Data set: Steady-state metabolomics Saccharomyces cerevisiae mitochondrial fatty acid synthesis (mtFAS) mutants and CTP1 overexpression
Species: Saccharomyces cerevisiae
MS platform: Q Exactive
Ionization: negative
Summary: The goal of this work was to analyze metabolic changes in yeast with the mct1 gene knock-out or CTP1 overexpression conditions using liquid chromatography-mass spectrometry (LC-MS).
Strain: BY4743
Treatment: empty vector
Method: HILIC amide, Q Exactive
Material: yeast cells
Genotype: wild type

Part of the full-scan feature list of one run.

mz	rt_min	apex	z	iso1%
90.010	8.28	4.6e6	-	-
83.025	8.28	4.0e6	-	-
116.026	8.28	3.4e6	-	-
120.021	8.28	2.0e6	-	-
143.046	8.28	2.6e6	-	-
353.102	8.29	7.8e6	-	-
83.014	8.29	5.0e6	-	-
393.188	8.29	4.0e6	1	27
262.039	8.29	3.6e6	-	-
274.141	8.29	3.5e6	-	-
292.086	8.29	3.3e6	-	-
179.063	8.29	2.9e6	-	-
254.134	8.29	2.0e6	-	-
371.266	8.29	1.9e6	-	-
141.020	8.29	1.9e6	-	-
119.039	8.29	1.9e6	-	-
291.102	8.30	3.7e6	1	20
147.068	8.30	2.7e6	-	-
189.078	8.30	2.4e6	-	-
278.103	8.30	1.8e6	-	-
406.183	8.30	3.2e6	-	-
186.079	8.30	2.9e6	-	-
121.041	8.30	2.6e6	-	-
196.062	8.30	2.6e6	-	-
203.093	8.30	1.6e6	-	-
203.083	8.31	7.1e6	-	-
211.002	8.31	6.7e6	-	-
283.105	8.31	4.9e6	1	12
301.104	8.31	3.8e6	-	-
257.115	8.31	3.6e6	-	-
244.065	8.31	3.2e6	-	-
129.104	8.31	2.8e6	-	-
275.104	8.31	2.0e6	-	-
228.089	8.31	2.0e6	-	-
265.094	8.31	1.9e6	-	-
279.099	8.31	1.6e6	-	-
381.131	8.32	3.9e6	1	25
294.065	8.32	2.4e6	-	-
424.104	8.32	2.1e6	-	-
141.019	8.32	2.1e6	-	-
274.094	8.33	1.7e6	-	-
289.141	8.33	1.6e6	-	-
107.037	8.33	6.9e6	-	-
150.031	8.33	2.0e6	-	-
83.014	8.34	5.5e6	-	-
121.041	8.34	2.0e6	-	-
335.136	8.34	1.6e6	-	-
230.115	8.35	6.9e6	-	-
326.125	8.35	6.0e6	1	21
320.099	8.35	2.0e6	-	-
641.207	8.35	1.5e6	-	-
163.099	8.35	5.3e6	-	-
147.046	8.35	1.7e6	-	-
179.035	8.36	5.9e6	-	-
83.025	8.36	4.6e6	-	-
269.070	8.36	1.8e6	-	-
175.025	8.36	8.9e6	-	-
207.089	8.36	7.1e6	1	12
236.093	8.36	6.2e6	1	15
191.020	8.36	5.5e6	-	-
103.004	8.36	4.2e6	-	-
216.051	8.36	4.0e6	-	-
322.114	8.36	3.9e6	-	-
141.020	8.36	3.8e6	-	-
232.083	8.36	3.7e6	-	-
127.004	8.36	3.4e6	-	-
335.146	8.36	3.2e6	-	-
269.115	8.36	2.7e6	-	-
125.036	8.36	2.6e6	-	-
169.062	8.36	2.1e6	-	-
189.041	8.36	1.9e6	-	-
412.220	8.36	1.7e6	-	-
135.046	8.36	1.7e6	-	-
138.031	8.36	1.6e6	-	-
131.047	8.37	7.8e6	-	-
255.099	8.37	3.5e6	-	-
132.868	8.37	1.5e6	-	-
145.052	8.37	7.8e6	-	-
121.052	8.37	7.6e6	-	-
118.041	8.37	5.4e6	-	-
163.063	8.37	4.3e6	-	-
133.052	8.37	2.0e6	-	-
83.014	8.39	6.3e6	-	-
289.104	8.39	3.9e6	-	-
141.020	8.39	3.2e6	-	-
165.067	8.39	2.8e6	-	-
157.062	8.39	2.6e6	-	-
151.052	8.39	1.5e6	-	-
126.031	8.39	1.4e6	-	-
223.046	8.39	4.3e6	-	-
324.076	8.39	3.9e6	-	-
234.062	8.39	3.4e6	-	-
198.041	8.39	3.2e6	-	-
142.051	8.39	2.7e6	-	-
384.052	8.39	2.2e6	-	-
178.062	8.39	2.1e6	-	-
160.062	8.39	1.6e6	-	-
365.157	8.39	2.1e6	-	-
260.088	8.39	1.5e6	-	-
141.020	8.40	3.3e6	-	-
119.039	8.40	2.4e6	-	-
107.037	8.42	7.3e6	-	-
83.014	8.42	6.7e6	-	-
181.072	8.42	6.3e6	-	-
178.051	8.42	1.8e6	-	-
276.109	8.44	7.4e6	-	-
191.057	8.44	3.2e6	-	-
123.020	8.44	2.0e6	-	-
327.167	8.44	1.5e6	-	-
107.037	8.44	7.2e6	-	-
179.063	8.44	4.3e6	-	-
114.028	8.45	7.4e6	-	-
141.020	8.45	5.0e6	-	-
127.004	8.45	4.1e6	-	-
221.030	8.45	2.2e6	-	-
91.029	8.46	1.6e6	-	-
72.017	8.47	4.2e6	-	-
117.020	8.48	6.4e6	-	-
223.046	8.48	6.1e6	-	-
343.123	8.48	5.5e6	1	15
216.051	8.48	5.3e6	-	-
141.020	8.48	5.2e6	-	-
237.062	8.48	4.7e6	-	-
424.032	8.48	4.7e6	1	26
355.088	8.48	4.6e6	-	-
191.020	8.48	4.2e6	-	-
127.004	8.48	4.0e6	-	-
222.062	8.48	3.8e6	-	-
198.041	8.48	3.4e6	-	-
207.051	8.48	3.4e6	-	-
253.057	8.48	3.4e6	-	-
234.062	8.48	3.4e6	-	-
353.073	8.48	3.3e6	-	-
133.015	8.48	3.2e6	-	-
487.000	8.48	3.2e6	-	-
231.052	8.48	3.1e6	-	-
144.039	8.48	3.1e6	-	-
218.067	8.48	3.1e6	-	-
163.025	8.48	2.4e6	-	-
214.036	8.48	2.3e6	-	-
264.088	8.48	2.3e6	-	-
337.078	8.48	2.1e6	-	-
168.031	8.48	2.0e6	-	-
122.025	8.48	2.0e6	-	-
138.020	8.48	2.0e6	-	-
140.036	8.48	1.9e6	-	-
217.036	8.48	1.9e6	-	-
371.083	8.48	1.9e6	-	-
220.046	8.48	1.9e6	-	-
189.041	8.48	1.7e6	-	-
205.036	8.48	1.7e6	-	-
139.004	8.48	1.7e6	-	-
486.000	8.48	1.5e6	-	-
139.052	8.48	1.5e6	-	-
276.120	8.48	1.4e6	-	-
277.112	8.48	1.4e6	-	-
271.057	8.48	1.4e6	-	-
204.052	8.48	1.4e6	-	-
107.037	8.48	7.5e6	-	-
83.014	8.48	7.1e6	-	-
246.062	8.48	1.8e6	-	-
301.152	8.48	1.6e6	-	-
121.041	8.48	1.5e6	-	-
228.052	8.48	1.4e6	-	-
199.038	8.49	8.4e6	-	-
221.010	8.49	2.2e6	-	-
181.061	8.49	1.7e6	-	-
132.039	8.49	1.7e6	-	-
96.009	8.49	2.2e6	-	-
157.015	8.49	2.2e6	-	-
156.031	8.49	1.7e6	-	-
251.041	8.49	1.6e6	-	-
167.046	8.49	1.5e6	-	-
98.025	8.50	9.4e6	-	-
75.009	8.50	5.2e6	-	-
141.020	8.50	4.2e6	-	-
137.036	8.50	2.8e6	-	-
102.020	8.50	1.9e6	-	-
85.032	8.50	1.4e6	-	-
267.072	8.50	1.4e6	-	-
72.993	8.50	8.9e6	-	-
103.004	8.50	6.2e6	-	-
294.098	8.50	5.7e6	1	19
115.004	8.50	4.2e6	-	-
111.009	8.50	3.9e6	-	-
253.091	8.50	3.6e6	-	-
145.062	8.50	3.5e6	-	-
110.025	8.50	3.2e6	-	-
126.020	8.50	3.0e6	-	-
173.009	8.50	2.9e6	-	-
359.120	8.50	2.8e6	-	-
245.043	8.50	2.6e6	-	-
484.000	8.50	2.5e6	-	-
105.020	8.50	2.4e6	-	-
165.041	8.50	2.4e6	-	-
481.001	8.50	2.2e6	-	-
112.041	8.50	1.9e6	-	-
324.109	8.50	1.8e6	-	-
149.036	8.50	1.7e6	-	-
154.999	8.50	1.6e6	-	-
